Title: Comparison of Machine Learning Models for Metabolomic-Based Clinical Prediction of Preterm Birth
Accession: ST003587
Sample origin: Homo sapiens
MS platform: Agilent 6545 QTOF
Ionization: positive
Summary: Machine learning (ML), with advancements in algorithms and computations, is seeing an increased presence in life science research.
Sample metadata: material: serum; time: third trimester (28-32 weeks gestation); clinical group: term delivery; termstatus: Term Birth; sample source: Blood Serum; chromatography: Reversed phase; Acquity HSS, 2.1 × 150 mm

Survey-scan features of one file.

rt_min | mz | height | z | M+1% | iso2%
4.87 | 317.156 | 4.8e3 | - | - | -
4.87 | 195.118 | 1.6e3 | - | - | -
4.88 | 229.104 | 6.4e3 | 1 | 9 | -
4.88 | 352.164 | 3.9e3 | 1 | 21 | -
4.88 | 372.224 | 1.5e3 | 1 | 30 | -
4.88 | 865.505 | 9.6e2 | - | - | -
4.89 | 209.115 | 2.3e3 | - | - | -
4.89 | 401.177 | 1.0e3 | - | - | -
4.89 | 257.136 | 9.0e2 | - | - | -
4.89 | 594.343 | 1.9e3 | - | - | -
4.89 | 227.088 | 1.0e3 | - | - | -
4.90 | 315.134 | 2.3e3 | 1 | 16 | -
4.90 | 703.413 | 9.2e2 | - | - | -
4.90 | 539.308 | 1.9e3 | - | - | -
4.90 | 899.532 | 1.1e3 | - | - | -
4.91 | 309.130 | 1.0e3 | - | - | -
4.91 | 239.124 | 4.7e3 | 1 | 12 | -
4.91 | 182.088 | 2.1e3 | - | - | -
4.91 | 997.578 | 1.1e3 | 2 | 66 | -
4.91 | 325.220 | 1.0e3 | - | - | -
4.91 | 342.247 | 8.7e2 | - | - | -
4.92 | 337.111 | 1.1e3 | 3 | 48 | -
4.92 | 505.162 | 1.1e3 | 2 | 54 | -
4.93 | 217.154 | 5.6e3 | 1 | 10 | -
4.93 | 268.151 | 4.2e3 | 1 | 16 | -
4.93 | 486.189 | 2.2e3 | 1 | 17 | -
4.93 | 297.093 | 1.6e3 | - | - | -
4.93 | 594.844 | 1.1e3 | - | - | -
4.93 | 199.094 | 3.2e3 | 1 | 10 | -
4.93 | 971.371 | 2.3e3 | 1 | 41 | -
4.93 | 649.876 | 1.6e3 | 2 | 91 | -
4.93 | 383.195 | 1.1e3 | - | - | -
4.93 | 657.370 | 9.7e2 | 1 | 55 | -
4.94 | 340.177 | 2.0e3 | 2 | 33 | -
4.94 | 345.187 | 1.8e3 | - | - | -
4.94 | 387.161 | 4.9e3 | 1 | 14 | -
4.94 | 435.218 | 2.8e3 | - | - | -
4.94 | 327.140 | 2.5e3 | - | - | -
4.94 | 486.690 | 1.2e3 | - | - | -
4.95 | 178.086 | 1.3e3 | - | - | -
